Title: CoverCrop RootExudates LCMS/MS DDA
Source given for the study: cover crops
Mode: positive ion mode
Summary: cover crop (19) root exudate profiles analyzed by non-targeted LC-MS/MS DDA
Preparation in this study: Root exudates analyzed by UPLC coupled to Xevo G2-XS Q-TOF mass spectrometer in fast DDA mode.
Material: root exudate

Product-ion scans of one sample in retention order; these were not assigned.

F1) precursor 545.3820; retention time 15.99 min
{107.968 (76) 203.027 (65) 274.123 (87) 279.093 (163) 361.232 (72) 385.053 (91) 425.264 (87) 444.958 (65) 452.247 (65) 454.293 (69) 501.323 (72) 545.387 (999)}

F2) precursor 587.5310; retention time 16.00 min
{174.027 (649) 385.278 (450) 559.387 (999) 570.391 (450)}

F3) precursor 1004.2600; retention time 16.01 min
{543.958 (49) 588.513 (55) 707.029 (60) 779.034 (57) 800.606 (112) 806.527 (153) 870.646 (52) 1004.271 (999)}

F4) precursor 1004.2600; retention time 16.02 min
{223.933 (25) 313.049 (30) 701.175 (35) 868.464 (30) 990.587 (30) 1004.249 (999)}

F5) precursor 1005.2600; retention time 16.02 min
{374.117 (81) 422.409 (26) 508.132 (44) 751.880 (30) 758.704 (26) 965.912 (29) 984.037 (111) 1005.246 (999)}

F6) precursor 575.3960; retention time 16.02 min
{140.069 (422) 217.046 (511) 292.058 (422) 297.087 (999) 305.182 (533) 399.042 (400) 457.162 (422) 533.150 (400)}

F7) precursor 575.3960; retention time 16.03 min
{207.037 (575) 235.169 (636) 343.159 (999) 437.051 (575) 529.289 (696) 560.061 (575)}

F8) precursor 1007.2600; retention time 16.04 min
{478.779 (733) 504.424 (633) 607.736 (833) 803.633 (999) 966.948 (933) 990.176 (600)}

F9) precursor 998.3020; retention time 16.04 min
{221.077 (46) 221.084 (128) 223.063 (53) 224.054 (143) 225.067 (53) 275.701 (61) 281.048 (46) 281.058 (44) 355.095 (63) 356.078 (46) 371.110 (999) 372.094 (112) 372.119 (87) 420.991 (61) 429.097 (194) 430.090 (46) 445.119 (370) 446.122 (87) 446.133 (148) 447.113 (49) 503.116 (303) 519.139 (75) 520.135 (49) 657.909 (107) 803.979 (58) 886.127 (61) 916.908 (58) 981.854 (65)}

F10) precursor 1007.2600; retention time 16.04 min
{259.113 (36) 299.146 (38) 403.154 (55) 520.671 (40) 727.635 (38) 854.579 (61) 856.869 (42) 922.927 (51) 944.861 (73) 1004.338 (40) 1007.247 (999)}

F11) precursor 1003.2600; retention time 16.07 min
{222.086 (779) 267.995 (500) 283.071 (760) 360.850 (460) 371.109 (799) 447.140 (860) 449.134 (480) 575.964 (480) 608.131 (440) 623.018 (599) 683.192 (500) 783.743 (999) 871.007 (820) 1000.824 (440)}

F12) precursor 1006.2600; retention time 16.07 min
{117.091 (10) 373.182 (12) 517.711 (9) 609.210 (18) 611.384 (15) 618.883 (9) 649.913 (10) 670.660 (10) 825.599 (14) 922.011 (9) 924.616 (10) 983.226 (11) 983.697 (15) 990.923 (9) 1006.247 (999)}

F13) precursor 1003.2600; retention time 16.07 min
{357.074 (17) 448.127 (10) 641.672 (5) 982.336 (5) 1003.247 (999)}

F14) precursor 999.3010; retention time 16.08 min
{281.052 (152) 282.052 (110) 283.064 (119) 297.087 (101) 314.996 (90) 355.070 (300) 356.068 (154) 357.067 (128) 371.089 (269) 371.102 (999) 372.099 (423) 373.096 (227) 429.094 (561) 430.084 (93) 430.103 (167) 431.086 (155) 445.114 (144) 445.130 (292) 446.114 (433) 446.132 (328) 447.110 (207) 503.115 (101) 504.103 (232) 504.121 (99) 520.140 (205) 521.130 (129) 964.254 (79) 965.233 (139)}

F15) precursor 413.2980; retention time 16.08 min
{103.013 (470) 107.969 (632) 137.050 (397) 158.965 (309) 201.089 (265) 274.025 (265) 284.084 (397) 291.118 (823) 355.066 (279) 384.700 (543) 395.168 (588) 413.303 (999)}

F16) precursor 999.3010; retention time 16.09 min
{221.079 (72) 221.093 (87) 281.061 (281) 282.053 (117) 302.095 (75) 355.076 (899) 355.087 (339) 356.067 (431) 356.084 (103) 357.072 (72) 371.099 (950) 372.098 (478) 372.115 (692) 373.096 (258) 429.094 (267) 429.117 (84) 430.095 (252) 431.089 (260) 445.120 (999) 446.122 (513) 446.145 (75) 447.115 (244) 447.130 (497) 505.079 (72) 505.102 (130) 505.120 (156) 560.022 (108) 964.247 (123)}

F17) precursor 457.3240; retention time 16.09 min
{87.043 (512) 117.031 (804) 191.032 (487) 203.062 (536) 211.900 (999) 243.174 (634) 263.747 (487) 276.332 (707) 358.982 (731)}

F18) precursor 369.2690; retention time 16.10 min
{65.040 (732) 103.009 (599) 157.171 (699) 165.083 (666) 206.166 (666) 221.117 (666) 225.141 (599) 263.168 (832) 267.069 (799) 282.135 (666) 291.161 (599) 296.185 (732) 311.063 (999) 327.984 (633)}

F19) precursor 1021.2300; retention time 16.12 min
{412.012 (33) 530.848 (32) 641.532 (42) 743.907 (39) 775.937 (44) 780.914 (27) 784.096 (27) 981.947 (27) 982.083 (27) 1021.219 (999)}

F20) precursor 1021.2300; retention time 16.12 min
{499.171 (34) 600.929 (28) 705.012 (27) 742.934 (42) 778.861 (28) 784.508 (34) 815.964 (33) 839.074 (28) 938.850 (27) 1021.226 (999)}

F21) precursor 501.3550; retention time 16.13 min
{245.949 (244) 277.178 (360) 295.169 (999) 387.236 (337)}

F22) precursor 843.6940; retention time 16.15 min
{179.111 (53) 293.179 (59) 469.150 (48) 477.311 (77) 538.628 (64) 543.576 (69) 761.889 (48) 783.744 (64) 824.115 (75) 843.682 (999)}

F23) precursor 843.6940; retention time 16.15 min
{126.969 (53) 253.286 (43) 292.192 (53) 329.196 (67) 400.088 (48) 530.141 (45) 545.298 (60) 643.505 (158) 671.659 (57) 679.943 (50) 734.965 (50) 791.821 (48) 827.814 (43) 843.698 (999)}

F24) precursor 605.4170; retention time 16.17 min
{195.126 (48) 301.147 (152) 439.208 (48) 458.799 (75) 603.390 (51) 605.420 (999)}

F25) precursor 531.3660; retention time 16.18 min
{149.059 (999) 175.037 (583) 404.788 (555) 428.065 (722)}

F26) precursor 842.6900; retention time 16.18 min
{425.072 (46) 494.552 (46) 622.930 (56) 740.132 (53) 803.054 (43) 815.447 (46) 825.804 (51) 842.699 (999)}

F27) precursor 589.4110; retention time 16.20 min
{260.921 (633) 359.194 (600) 544.306 (999)}

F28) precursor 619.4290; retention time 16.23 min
{144.982 (35) 309.959 (79) 328.839 (34) 333.902 (31) 397.988 (29) 449.060 (43) 452.189 (31) 461.191 (35) 573.359 (34) 574.580 (32) 580.009 (32) 619.434 (999)}

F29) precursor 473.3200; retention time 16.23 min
{59.067 (908) 112.958 (727) 186.961 (666) 309.290 (696) 385.163 (605) 427.053 (999) 458.777 (605)}

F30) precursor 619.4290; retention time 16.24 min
{529.304 (869) 592.248 (999)}

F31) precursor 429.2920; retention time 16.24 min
{191.074 (999) 203.067 (621) 341.130 (594) 360.986 (756) 388.228 (486) 412.257 (567) 421.268 (540)}

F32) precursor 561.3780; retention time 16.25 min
{297.159 (999) 323.056 (418) 357.150 (488) 417.049 (418) 435.447 (558)}

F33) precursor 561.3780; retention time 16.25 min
{132.087 (999) 161.019 (480) 170.968 (380) 197.077 (380) 203.017 (540) 207.100 (460) 283.162 (919) 352.790 (460) 355.073 (660) 390.943 (380) 437.266 (360) 439.814 (380) 464.883 (500) 559.441 (460)}

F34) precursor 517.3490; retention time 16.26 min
{254.080 (999) 278.195 (749) 315.110 (874) 342.126 (749) 369.225 (999) 390.132 (874) 415.125 (916)}

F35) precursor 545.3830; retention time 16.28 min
{389.065 (962) 420.930 (962) 462.981 (999) 500.294 (962)}

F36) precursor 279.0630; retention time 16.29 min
{201.046 (999) 202.053 (131)}

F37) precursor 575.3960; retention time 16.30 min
{107.965 (999) 191.063 (825) 202.119 (782) 390.968 (868)}

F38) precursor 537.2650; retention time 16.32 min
{173.079 (425) 217.089 (616) 227.068 (701) 255.060 (383) 267.181 (404) 295.041 (425) 301.148 (425) 301.183 (638) 323.164 (383) 341.266 (425) 373.131 (383) 376.148 (553) 379.803 (383) 392.967 (871) 411.931 (383) 454.993 (999)}

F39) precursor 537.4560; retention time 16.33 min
{89.064 (999) 131.044 (583) 222.111 (555) 300.297 (555) 338.944 (694) 414.824 (694) 423.194 (500) 496.301 (555) 518.633 (555)}

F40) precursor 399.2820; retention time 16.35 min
{151.050 (301) 156.135 (315) 192.099 (506) 193.109 (342) 195.111 (999) 202.126 (315) 229.159 (561) 290.180 (301) 315.154 (246) 340.358 (274)}

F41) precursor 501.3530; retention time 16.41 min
{169.003 (833) 235.072 (833) 281.050 (999) 288.318 (791) 319.109 (750) 374.923 (874) 421.434 (750)}

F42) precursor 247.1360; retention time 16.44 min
{66.034 (32) 107.063 (127) 124.084 (739) 124.092 (999) 125.086 (29) 125.092 (30) 141.012 (29) 148.088 (233) 148.102 (89) 149.086 (25) 165.122 (35) 191.002 (35) 201.044 (39)}

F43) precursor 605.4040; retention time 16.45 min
{140.971 (703) 180.969 (999) 232.108 (370) 255.947 (537) 274.149 (703) 279.159 (333) 331.255 (870) 438.245 (444) 477.996 (333) 595.344 (333)}

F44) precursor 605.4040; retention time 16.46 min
{175.030 (606) 257.148 (636) 377.102 (999) 423.140 (726) 437.232 (666) 542.954 (545)}

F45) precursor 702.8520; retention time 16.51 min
{158.968 (97) 177.113 (55) 217.086 (50) 226.958 (937) 238.947 (60) 294.939 (196) 362.929 (999) 363.934 (50) 379.910 (68) 380.944 (52) 425.162 (55) 430.915 (160) 431.165 (144) 498.885 (47) 510.124 (50) 546.402 (52) 620.962 (55) 663.330 (52) 689.935 (65)}

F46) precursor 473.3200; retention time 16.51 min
{180.968 (999) 211.053 (446) 217.080 (574) 218.923 (468) 249.161 (468) 253.010 (425) 297.901 (404) 415.207 (510)}

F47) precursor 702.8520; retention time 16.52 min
{158.964 (37) 226.952 (976) 227.956 (39) 227.964 (45) 294.944 (138) 310.917 (80) 362.930 (999) 430.897 (138) 430.919 (631) 431.922 (139) 431.936 (57) 669.930 (37) 688.862 (87)}

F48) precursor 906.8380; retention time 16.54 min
{226.951 (162) 288.919 (74) 304.904 (74) 362.928 (206) 363.938 (74) 430.907 (417) 430.924 (415) 431.928 (128) 498.899 (999) 498.921 (481) 499.916 (170) 508.835 (74) 515.897 (98) 550.868 (98) 566.796 (103) 566.887 (778) 567.810 (98) 571.067 (76) 582.860 (82) 583.885 (76) 598.812 (71) 634.878 (721) 634.916 (110) 636.893 (140) 667.819 (74) 702.750 (71) 702.852 (255) 771.863 (135)}

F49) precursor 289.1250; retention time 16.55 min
{90.977 (999) 115.009 (61) 124.078 (97) 124.087 (676) 125.086 (62) 125.091 (135) 126.073 (56) 133.083 (125) 146.095 (71) 148.071 (54) 148.086 (289) 148.093 (153) 149.093 (51) 150.132 (61) 165.122 (110) 166.097 (273) 166.115 (54) 171.982 (61) 180.012 (99) 189.122 (270) 190.093 (156) 191.160 (61) 226.119 (69) 229.118 (79) 230.136 (79) 231.130 (87) 234.197 (54) 274.180 (64)}

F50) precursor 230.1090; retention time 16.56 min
{66.039 (26) 107.057 (53) 107.062 (170) 124.088 (65) 131.058 (73) 133.067 (20) 148.087 (999) 148.095 (280) 148.917 (22) 149.067 (45) 149.074 (108) 149.084 (47) 149.097 (80) 172.084 (60) 172.091 (150) 188.140 (22) 189.115 (138) 196.089 (25)}

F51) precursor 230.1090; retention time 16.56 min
{80.052 (47) 102.952 (38) 102.960 (42) 104.954 (51) 104.961 (42) 107.059 (81) 112.998 (47) 121.083 (110) 122.083 (51) 122.947 (93) 124.090 (158) 131.054 (74) 132.070 (42) 133.068 (66) 143.986 (47) 145.933 (47) 146.059 (49) 148.087 (999) 148.910 (113) 149.069 (72) 149.095 (42) 172.088 (96) 173.075 (79) 188.118 (40) 189.118 (95) 190.159 (40) 200.142 (49) 216.095 (40)}
